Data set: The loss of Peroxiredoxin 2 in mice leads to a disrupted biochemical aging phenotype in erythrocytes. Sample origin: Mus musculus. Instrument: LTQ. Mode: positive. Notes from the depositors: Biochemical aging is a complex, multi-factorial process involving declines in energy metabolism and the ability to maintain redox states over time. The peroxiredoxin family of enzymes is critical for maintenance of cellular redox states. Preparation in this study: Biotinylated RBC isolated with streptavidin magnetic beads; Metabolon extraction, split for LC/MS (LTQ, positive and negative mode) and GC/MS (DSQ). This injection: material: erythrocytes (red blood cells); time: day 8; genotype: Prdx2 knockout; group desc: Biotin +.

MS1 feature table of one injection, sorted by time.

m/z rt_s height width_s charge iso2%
394.4 114 4.3e4 10 - -
225.1 114 2.1e4 4 - -
380.1 114 1.1e4 2 - -
411.7 114 2.0e4 10 - -
119.1 115 2.5e4 46 - -
236.0 115 1.1e4 7 - -
475.1 116 1.4e4 2 1 -
354.2 117 1.9e4 2 1 -
436.1 118 7.3e4 2 1 9
417.3 118 1.4e4 3 - -
410.8 118 2.1e4 6 - -
245.1 118 1.9e4 3 - -
246.0 118 1.3e4 7 - -
231.1 119 7.1e4 2 - -
209.1 119 3.0e4 11 - -
240.1 119 1.8e4 3 - -
329.1 119 1.4e4 7 - -
259.8 119 1.4e4 19 - -
208.1 120 1.8e4 16 - -
394.4 121 3.3e4 7 - -
115.2 121 3.0e4 5 - -
316.2 121 2.2e4 2 1 -
242.1 123 2.2e4 2 - -
445.1 124 4.0e4 2 1 8
162.1 124 2.3e4 21 - -
293.2 125 1.5e4 2 - -
165.0 125 2.9e4 21 - -
206.1 125 2.5e4 21 - -
279.0 126 3.3e4 16 - -
107.1 126 3.1e4 21 - -
354.2 126 2.7e4 3 1 -
230.0 126 2.1e4 2 - -
190.1 126 1.8e4 21 - -
126.2 126 1.8e4 4 - -
235.1 126 1.7e4 16 - -
336.8 126 1.4e4 2 - -
229.0 127 4.8e4 2 - -
163.0 127 3.3e4 42 - -
228.1 127 1.8e4 3 - -
392.0 127 1.4e4 3 - -
411.3 128 2.2e4 17 - -
216.1 128 1.5e4 19 - -
120.2 128 1.1e4 24 - -
280.3 129 2.3e4 3 - -
339.2 129 1.2e4 2 - -
160.1 130 1.8e4 21 - -
411.6 130 2.0e4 7 1 -
207.1 130 1.7e4 43 - -
258.1 131 1.1e4 5 - -
300.2 132 3.9e4 2 - -
301.0 132 1.4e4 3 - -
233.1 133 3.1e4 3 - -
232.1 133 3.0e4 3 - -
681.2 133 1.6e4 2 1 -
269.1 133 1.5e4 4 - -
309.0 133 1.4e4 2 - -
259.1 133 1.4e4 4 - -
329.2 133 1.2e4 9 - -
605.1 133 1.2e4 2 1 -
408.8 133 1.1e4 9 - -
318.1 133 1.1e4 2 - -
271.1 133 1.1e4 3 - -
603.8 133 4.0e4 2 - -
269.9 133 2.6e4 2 - -
354.4 133 2.0e4 2 - -
315.9 133 1.9e4 2 - -
312.0 133 1.9e4 3 - -
355.2 133 1.6e4 2 - -
339.3 133 1.3e4 3 1 -
310.1 133 1.1e4 2 - -
369.5 133 1.1e4 2 - -
294.1 133 1.1e4 2 - -
358.0 133 1.0e4 2 - -
417.4 134 3.8e4 3 - -
517.8 134 1.2e4 3 1 -
336.2 134 1.1e4 3 - -
298.0 135 6.8e4 2 1 -
205.1 135 6.3e4 2 - -
117.1 135 2.3e4 4 - -
303.0 135 1.1e4 3 - -
256.1 135 6.3e4 3 - -
445.1 136 3.8e4 3 - -
255.3 136 2.1e4 4 - -
261.1 136 1.0e4 9 - -
316.2 136 6.6e4 2 1 -
275.1 136 5.1e4 2 1 -
253.1 136 1.3e4 3 - -
164.0 137 5.4e4 22 - -
284.1 137 2.3e4 3 - -
289.1 137 1.7e4 2 - -
176.0 137 2.6e4 21 - -
244.0 138 3.5e4 2 - -
245.1 138 2.5e4 5 - -
121.1 138 6.6e4 21 - -
148.2 138 3.6e4 44 - -
239.2 138 2.4e4 12 - -
252.1 138 1.1e4 6 - -
286.4 139 1.1e4 3 - -
300.9 140 2.0e4 3 - -
300.2 140 6.5e4 2 - -
445.1 140 3.7e4 2 - -
158.2 140 1.8e4 30 - -
246.1 140 1.3e4 14 - -
410.0 140 1.1e4 9 - -
411.0 142 2.2e4 8 - -
194.1 142 3.1e4 23 - -
224.0 144 3.0e4 18 - -
128.2 144 2.6e4 3 - -
146.1 144 2.2e4 21 - -
160.1 144 2.2e4 22 - -
259.9 144 1.7e4 9 - -
144.1 144 1.7e4 19 - -
126.2 144 1.5e4 14 - -
113.2 144 1.4e4 13 - -
140.2 144 1.4e4 6 - -
328.1 144 1.2e4 2 - -
533.0 145 1.2e4 2 1 12
154.1 145 1.6e4 11 - -
278.2 146 1.3e4 3 - -
445.1 147 3.6e4 2 1 -
469.1 148 1.2e4 2 - -
416.2 149 2.0e4 4 - -
283.1 149 1.1e4 3 - -
300.1 149 5.4e4 2 - -
261.1 149 1.4e4 3 - -
243.1 149 1.2e4 10 - -
201.0 150 6.4e4 2 - -
206.1 150 6.3e4 2 - -
301.0 150 2.5e4 2 - -
242.1 150 1.1e4 13 - -
319.2 150 4.0e4 2 1 14
297.0 150 2.0e4 2 - -
328.1 151 2.5e4 2 - -
113.2 151 1.1e4 8 - -
329.1 151 1.1e4 5 - -
394.4 151 6.9e4 7 - -
410.1 151 1.6e4 6 - -
233.3 151 2.0e4 20 - -
230.0 152 1.8e4 4 - -
474.1 152 1.6e4 2 - -
441.9 152 1.5e4 3 1 -
218.1 153 2.2e4 24 - -
161.0 153 2.0e4 22 - -
228.1 154 2.5e4 3 - -
258.0 154 2.1e4 2 - -
189.0 154 1.7e4 21 - -
274.8 154 1.3e4 2 - -
214.0 155 4.7e4 2 - -
179.1 155 3.8e4 3 - -
227.1 155 3.7e4 2 - -
219.0 155 3.4e4 2 - -
284.2 155 3.2e4 4 - -
215.0 155 2.1e4 19 - -
257.0 155 1.8e4 2 - -
289.1 155 1.1e4 2 - -
252.0 155 1.1e4 4 - -
221.0 155 1.5e4 10 - -
418.4 155 1.4e4 3 - -
409.1 155 1.1e4 13 - -
261.1 156 5.7e4 2 1 -
302.8 156 2.7e4 2 - -
420.9 156 2.2e4 3 - -
585.9 156 2.0e4 2 - -
439.3 156 1.5e4 3 - -
446.9 156 1.5e4 3 - -
426.0 156 1.2e4 7 - -
308.4 156 1.2e4 3 - -
427.1 156 1.1e4 2 - -
299.8 156 7.4e4 2 - -
190.1 156 5.6e4 2 - -
354.8 156 3.8e4 2 - -
298.9 156 3.4e4 2 - -
335.1 156 2.8e4 2 - -
421.2 156 2.6e4 3 - -
272.2 156 2.3e4 2 - -
229.1 156 2.3e4 4 - -
557.0 156 2.1e4 2 - -
440.1 156 2.1e4 2 1 -
303.9 156 1.8e4 4 - -
351.1 156 1.6e4 2 - -
363.6 156 1.5e4 3 - -
304.9 156 1.5e4 4 - -
277.1 156 1.4e4 2 - -
281.2 156 1.3e4 2 - -
283.1 156 1.3e4 2 - -
310.6 156 1.3e4 4 - -
428.0 156 1.2e4 5 - -
448.9 156 1.1e4 2 1 -
579.7 156 1.1e4 1 - -
374.8 157 8.0e4 3 - -
167.0 157 6.7e4 24 - -
352.0 157 5.2e4 2 - -
375.9 157 3.5e4 2 - -
373.7 157 2.7e4 2 - -
406.2 157 2.6e4 2 - -
434.9 157 1.4e4 4 - -
559.0 157 1.2e4 3 - -
298.1 157 1.1e4 5 - -
315.9 157 4.6e4 4 - -
575.1 157 4.3e4 2 - -
319.1 157 2.7e4 3 - -
590.0 157 2.7e4 2 - -
438.7 157 1.9e4 4 - -
596.4 157 1.5e4 3 - -
286.2 157 1.4e4 7 - -
366.1 157 1.3e4 2 - -
401.3 157 1.2e4 2 - -
567.4 157 1.2e4 3 - -
609.0 157 1.2e4 4 - -
601.6 157 1.1e4 4 - -
451.7 157 1.1e4 3 - -
605.8 157 8.3e4 2 1 21
622.9 157 6.8e4 2 1 9
640.3 157 6.7e4 2 - -
245.0 157 5.7e4 3 - -
591.0 157 5.2e4 2 1 -
422.1 157 4.4e4 3 - -
329.9 157 2.4e4 27 - -
423.0 157 2.3e4 2 1 -
285.1 157 1.5e4 7 - -
775.9 157 1.3e4 2 - -
433.2 157 1.3e4 2 - -
432.1 157 1.3e4 4 - -
604.7 157 1.1e4 3 - -
429.0 157 1.1e4 4 - -
597.8 157 1.1e4 3 - -
390.1 158 8.2e4 2 - -
223.0 158 4.9e4 19 - -
456.3 158 4.4e4 3 - -
453.2 158 3.6e4 2 - -
383.1 158 3.5e4 3 - -
422.2 158 2.8e4 3 - -
216.1 158 2.8e4 11 - -
407.0 158 2.6e4 2 - -
569.2 158 2.4e4 2 - -
452.3 158 2.1e4 2 - -
246.1 158 2.1e4 4 - -
382.0 158 2.0e4 3 - -
431.0 158 1.9e4 2 - -
318.3 158 1.9e4 3 - -
313.9 158 1.9e4 4 - -
572.9 158 1.5e4 3 - -
408.2 158 1.3e4 2 - -
621.9 158 1.3e4 2 - -
450.8 158 1.2e4 4 - -
610.0 158 1.1e4 2 - -
301.9 158 3.5e4 3 - -
300.8 158 2.7e4 5 - -
640.9 158 1.7e4 3 - -
413.1 158 1.4e4 3 - -
316.9 158 1.3e4 2 - -
292.1 158 1.1e4 4 - -
459.1 159 6.4e4 3 1 -
312.8 159 1.4e4 7 - -
250.1 159 1.3e4 5 - -
287.0 159 1.3e4 9 - -
140.2 159 4.0e4 2 - -
229.1 159 2.0e4 6 - -
134.1 159 1.8e4 6 - -
213.0 159 1.7e4 7 - -
255.2 159 1.6e4 7 - -
313.0 159 1.5e4 7 - -
199.0 160 6.3e4 72 - -
121.1 160 4.8e4 5 - -
268.1 160 4.2e4 3 1 -
164.0 160 3.6e4 6 - -
191.1 160 3.0e4 6 - -
344.2 161 6.5e4 2 1 10
394.4 161 4.6e4 4 - -
411.7 161 3.1e4 6 - -
251.1 161 2.0e4 6 - -
273.2 161 1.3e4 5 - -
403.2 161 2.9e4 2 - -
404.2 161 2.5e4 2 1 -
357.4 162 5.5e4 3 - -
148.2 162 3.0e4 5 - -
363.2 162 2.5e4 2 1 -
258.1 162 2.3e4 2 - -
341.2 162 1.1e4 2 - -
410.2 162 1.8e4 3 - -
354.2 162 2.8e4 13 - -
372.1 162 2.3e4 2 - -
487.1 162 1.0e4 2 1 17
162.1 163 2.3e4 7 - -
211.0 163 1.7e4 5 - -
219.1 163 1.6e4 6 - -
325.3 163 1.4e4 6 - -
209.1 163 4.1e4 3 - -
128.2 163 1.3e4 6 - -
411.3 164 3.5e4 1 - -
367.7 164 3.7e4 4 - -
156.1 164 2.9e4 2 - -
231.0 164 2.5e4 7 - -
330.9 164 2.4e4 4 - -
348.0 164 2.1e4 4 - -
430.7 164 1.7e4 3 - -
416.3 164 1.4e4 3 - -
288.0 164 1.3e4 9 - -
386.9 164 1.3e4 4 - -
289.1 164 1.0e4 8 - -
261.7 164 5.3e4 2 - -
368.0 164 4.7e4 2 - -
272.1 164 2.9e4 6 - -
342.0 164 2.1e4 2 - -
361.9 164 2.1e4 2 - -
514.8 164 1.8e4 3 - -
512.6 164 1.6e4 1 - -
319.7 164 1.5e4 3 - -
312.2 164 1.5e4 3 - -
352.1 164 1.2e4 4 - -
478.8 164 1.1e4 3 - -
317.6 164 1.1e4 3 - -
444.1 164 1.1e4 3 - -
298.5 164 1.1e4 4 - -
381.2 164 1.0e4 3 - -
369.8 165 5.4e4 3 - -
367.0 165 4.7e4 2 - -
222.1 165 4.3e4 3 - -
224.0 165 3.7e4 3 - -
350.0 165 3.1e4 2 - -
849.6 165 2.9e4 2 - -
416.0 165 2.8e4 3 - -
351.1 165 2.7e4 2 - -
386.3 165 2.4e4 4 - -
499.9 165 2.4e4 2 - -
306.0 165 2.3e4 3 - -
317.0 165 2.2e4 3 - -
511.6 165 2.2e4 3 - -
308.1 165 1.6e4 4 - -
271.1 165 1.6e4 4 - -
387.8 165 1.5e4 3 - -
249.2 165 1.4e4 3 - -
497.8 165 1.4e4 3 - -
513.9 165 1.3e4 2 - -
379.9 165 1.3e4 2 - -
421.3 165 1.2e4 3 - -
637.9 165 1.5e4 2 - -
305.5 165 1.3e4 2 - -
420.0 165 1.1e4 3 - -
310.2 166 1.8e4 1 - -
332.9 166 1.5e4 4 - -
333.9 166 1.3e4 4 - -
309.1 166 2.0e4 3 - -
304.1 166 1.7e4 2 - -
299.1 166 1.6e4 4 - -
409.8 166 1.1e4 8 - -
329.4 166 2.2e4 2 - -
300.1 166 1.3e4 5 - -
328.1 166 1.2e4 2 - -
430.3 168 5.0e4 2 1 10
192.1 168 2.0e4 11 - -
411.6 168 4.7e4 16 - -
121.1 168 4.7e4 11 - -
252.0 168 1.5e4 2 - -
459.0 168 1.1e4 3 1 -
270.1 169 1.9e4 2 - -
257.1 169 1.2e4 4 - -
560.2 169 1.3e4 2 1 -
340.2 169 6.1e4 2 - -
341.3 169 2.4e4 2 - -
339.2 169 2.1e4 2 - -
318.1 169 1.3e4 3 - -
500.1 170 1.7e4 3 1 -
163.1 170 3.1e4 12 - -
118.2 170 1.9e4 19 - -
237.1 170 1.0e4 10 - -
388.2 170 7.0e4 2 1 12
149.0 170 6.4e4 48 - -
227.1 170 1.6e4 10 - -
259.1 170 1.3e4 6 - -
191.1 171 2.9e4 11 - -
313.0 171 1.4e4 11 - -
407.3 171 1.3e4 3 - -
329.8 172 2.7e4 11 - -
230.1 172 2.4e4 3 - -
410.6 172 2.0e4 8 - -
226.1 172 1.4e4 9 - -
416.1 172 1.2e4 3 - -
133.1 173 2.2e4 12 - -
162.1 173 2.4e4 12 - -
194.1 173 4.6e4 6 - -
211.0 173 3.6e4 3 - -
209.1 174 2.8e4 11 - -
417.3 175 2.6e4 11 - -
381.9 175 1.3e4 3 - -
394.4 176 6.1e4 8 - -
364.9 176 4.8e4 2 1 -
347.1 176 2.6e4 2 - -
348.2 176 1.5e4 2 - -
415.3 176 2.2e4 2 1 -
274.1 176 1.3e4 18 - -
122.2 176 1.5e4 25 - -
639.7 177 4.8e4 2 - -
303.9 177 2.9e4 3 - -
412.8 177 2.4e4 2 - -
351.8 177 2.2e4 2 - -
387.3 177 1.9e4 2 - -
374.9 177 1.6e4 2 1 -
425.9 177 1.5e4 6 - -
587.8 177 1.2e4 2 - -
